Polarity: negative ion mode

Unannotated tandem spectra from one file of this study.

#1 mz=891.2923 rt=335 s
#m/z, Rel. Int.
216.1469, 999
220.1609, 221
137.9288, 218
641.2902, 201
294.2901, 190
64.0029, 164

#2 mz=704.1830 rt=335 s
#m/z, Rel. Int.
190.0952, 999
368.0568, 968
693.8852, 950
553.3286, 924

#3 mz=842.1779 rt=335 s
#m/z, Rel. Int.
215.9945, 999
216.0197, 599
570.5064, 324
168.2173, 279

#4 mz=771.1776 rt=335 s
#m/z, Rel. Int.
115.0630, 999
53.9929, 976
108.8568, 974
453.9119, 954
213.9559, 935
273.9723, 912

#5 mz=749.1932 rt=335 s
#m/z, Rel. Int.
120.7325, 999
174.5356, 858
185.5261, 780
309.2539, 755
177.5969, 749

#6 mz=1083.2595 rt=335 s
#m/z, Rel. Int.
780.8398, 999
535.9332, 990
76.0260, 965
195.9373, 887
540.9034, 874
206.8964, 844
194.8377, 822

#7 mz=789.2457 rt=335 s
#m/z, Rel. Int.
92.9178, 999
755.9600, 927
238.8039, 886
295.3468, 854
121.0180, 739
87.9412, 735
116.0699, 733
94.0426, 708
134.0289, 682

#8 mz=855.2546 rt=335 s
#m/z, Rel. Int.
216.6495, 999
100.5956, 231
78.4706, 201
164.9546, 180

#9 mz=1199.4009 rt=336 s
#m/z, Rel. Int.
303.8335, 999
988.9153, 791
865.3768, 783
701.7604, 739
243.1208, 733
978.5746, 697
350.2597, 631
381.1105, 630
642.6253, 620

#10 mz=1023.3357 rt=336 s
#m/z, Rel. Int.
217.6349, 999
492.3616, 306
364.8735, 300
568.9413, 290
123.2295, 286

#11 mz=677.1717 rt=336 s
#m/z, Rel. Int.
215.8104, 999
518.9543, 179
71.9244, 155
287.0752, 153
145.0449, 151

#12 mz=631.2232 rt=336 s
#m/z, Rel. Int.
152.0111, 999
631.2233, 574
219.7904, 397
447.1093, 396
219.8116, 394
108.0215, 361
503.5887, 285

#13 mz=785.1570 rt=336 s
#m/z, Rel. Int.
216.0243, 999
303.8357, 245
192.0966, 239
359.2648, 224
483.1432, 220
100.8526, 209
183.8541, 190

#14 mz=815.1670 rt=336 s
#m/z, Rel. Int.
216.0311, 999
85.7531, 247
62.3948, 175
96.8261, 171
85.7478, 170
85.9066, 167
85.8620, 155
64.8199, 150
66.7662, 148

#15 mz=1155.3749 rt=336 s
#m/z, Rel. Int.
216.4664, 999
153.4273, 242
162.1225, 219
251.2119, 209
309.0843, 195

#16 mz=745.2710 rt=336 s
#m/z, Rel. Int.
216.1864, 999
216.1605, 554
655.9396, 283
682.8643, 280
89.9209, 232
241.3015, 223
53.0709, 210

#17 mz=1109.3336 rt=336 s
#m/z, Rel. Int.
217.1343, 999
217.1087, 492
706.3940, 341
436.8648, 327
554.8678, 303

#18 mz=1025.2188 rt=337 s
#m/z, Rel. Int.
216.0638, 999
195.0878, 268
604.0817, 263
681.1312, 262
451.8337, 250
814.8080, 243
323.0424, 240

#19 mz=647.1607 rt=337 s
#m/z, Rel. Int.
215.9420, 999
177.0193, 315
508.7632, 211
583.8846, 209
341.0294, 207
174.0741, 205
56.0494, 200
94.8772, 193
112.9521, 192
181.2168, 188
137.0912, 179

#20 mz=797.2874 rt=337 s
#m/z, Rel. Int.
216.4114, 999
333.7637, 254
84.3929, 230
143.7629, 224
69.0394, 222
64.6898, 218
64.6855, 210
185.0731, 205

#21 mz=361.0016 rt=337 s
#m/z, Rel. Int.
214.9651, 999
99.9256, 620
115.9204, 453
116.9283, 329
119.0499, 244
156.9230, 209
196.9544, 191
361.0018, 188
163.0398, 162
198.9994, 146
117.0343, 111
85.0294, 92
145.0291, 90
246.9717, 80
100.9334, 71
197.9913, 66
152.9644, 53
72.9930, 49
215.9699, 42
113.0243, 37
234.9704, 33
134.0369, 32
99.0088, 31

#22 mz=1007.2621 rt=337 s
#m/z, Rel. Int.
216.2080, 999
381.0188, 192
352.3697, 179
191.8154, 167

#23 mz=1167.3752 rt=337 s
#m/z, Rel. Int.
943.0594, 999
487.3000, 919
368.7735, 852
105.1041, 692

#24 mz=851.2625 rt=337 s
#m/z, Rel. Int.
217.9261, 999
81.9409, 552
344.3011, 511
433.3851, 495
160.8027, 490
284.0863, 472
163.0727, 461

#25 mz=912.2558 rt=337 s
#m/z, Rel. Int.
358.1490, 999
303.8445, 975
578.1833, 861
311.9465, 809
516.4141, 796

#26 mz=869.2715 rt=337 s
#m/z, Rel. Int.
216.4591, 999
216.4842, 771
156.1231, 372
701.1683, 357
246.4680, 334
220.3284, 323
119.6442, 320

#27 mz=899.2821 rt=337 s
#m/z, Rel. Int.
215.9630, 999
370.1462, 230
495.8806, 217
563.8703, 211
273.0592, 188
73.0517, 169

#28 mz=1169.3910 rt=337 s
#m/z, Rel. Int.
216.0026, 999
216.0279, 381
437.0857, 286
221.8495, 237

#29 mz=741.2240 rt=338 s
#m/z, Rel. Int.
215.8669, 999
215.8415, 407
730.6372, 258
85.6149, 242
55.1395, 212

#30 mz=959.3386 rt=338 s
#m/z, Rel. Int.
215.8312, 999
215.8566, 589
873.1092, 340
208.4357, 311
255.5289, 260

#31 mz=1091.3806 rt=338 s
#m/z, Rel. Int.
428.6220, 999
451.7561, 949
209.1129, 887
98.3605, 782
429.4430, 781

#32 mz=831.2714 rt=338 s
#m/z, Rel. Int.
215.9961, 999
522.9856, 284
314.6884, 237
111.0795, 232

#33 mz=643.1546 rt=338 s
#m/z, Rel. Int.
96.9599, 999
216.2945, 284
199.2763, 63
70.5962, 60
149.6936, 60
146.1982, 60
68.5354, 59

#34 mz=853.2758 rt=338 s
#m/z, Rel. Int.
215.8630, 999
119.9351, 201
133.9891, 190
788.5095, 187

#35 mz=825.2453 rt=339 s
#m/z, Rel. Int.
550.7139, 999
224.7174, 941
62.2064, 845
144.3352, 793
182.0730, 784
61.5037, 781
578.9938, 737

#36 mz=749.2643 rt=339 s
#m/z, Rel. Int.
216.9279, 999
179.0345, 939
216.9531, 777
161.0241, 691
690.5518, 523
200.8206, 449
266.2312, 401
569.2714, 393
393.4596, 391
139.9061, 380

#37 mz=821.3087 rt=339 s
#m/z, Rel. Int.
735.8698, 999
92.9310, 818
180.9587, 804
205.1916, 799
64.9781, 734

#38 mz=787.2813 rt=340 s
#m/z, Rel. Int.
215.9227, 999
717.4313, 171
500.7767, 164
498.5197, 158
546.7068, 155

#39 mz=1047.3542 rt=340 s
#m/z, Rel. Int.
303.8297, 999
928.6450, 725
161.1943, 694
137.8725, 663
107.8718, 598

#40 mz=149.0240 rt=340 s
#m/z, Rel. Int.
141.4160, 999
82.8135, 918
141.4018, 859
91.9847, 802
93.9386, 786
53.2373, 779
89.1668, 756

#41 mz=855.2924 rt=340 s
#m/z, Rel. Int.
216.2828, 999
352.1069, 221
70.1974, 219
212.4361, 216
183.8304, 197

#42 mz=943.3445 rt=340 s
#m/z, Rel. Int.
444.1814, 999
269.0205, 904
194.1883, 863
474.0262, 841
103.9553, 831
326.0720, 814
162.0695, 809
105.0892, 776

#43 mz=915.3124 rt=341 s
#m/z, Rel. Int.
215.8717, 999
462.5141, 209
268.0709, 195
105.1064, 194
284.8013, 193
98.0365, 189

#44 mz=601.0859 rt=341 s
#m/z, Rel. Int.
116.9282, 999
115.9204, 262
99.9256, 170
305.1030, 64
247.0972, 59
479.0640, 47
273.0757, 34
59.0137, 32
287.0923, 31

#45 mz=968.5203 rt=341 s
#m/z, Rel. Int.
215.8127, 999
834.0749, 230
167.9408, 225
68.1579, 212
361.4845, 210
72.7251, 205
307.6357, 202

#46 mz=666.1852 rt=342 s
#m/z, Rel. Int.
215.9100, 999
196.0245, 276
381.9100, 225
305.0516, 214
60.0876, 210
87.9325, 181

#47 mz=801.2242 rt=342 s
#m/z, Rel. Int.
672.9989, 999
724.7723, 908
578.0379, 893
336.6743, 890
250.7627, 881
130.0050, 800

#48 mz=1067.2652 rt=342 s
#m/z, Rel. Int.
216.0016, 999
368.6893, 207
193.4126, 179
79.6503, 174

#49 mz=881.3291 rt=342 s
#m/z, Rel. Int.
217.0824, 999
377.4208, 399
531.1870, 364
325.1955, 344
220.1886, 339
105.0084, 312
112.0881, 311

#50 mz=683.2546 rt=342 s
#m/z, Rel. Int.
216.1035, 999
216.0785, 439
581.4222, 225
103.0969, 202
77.0941, 198

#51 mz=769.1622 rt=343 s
#m/z, Rel. Int.
216.2738, 999
282.9151, 218
668.7951, 213
302.9849, 211
54.9658, 187
87.8985, 185
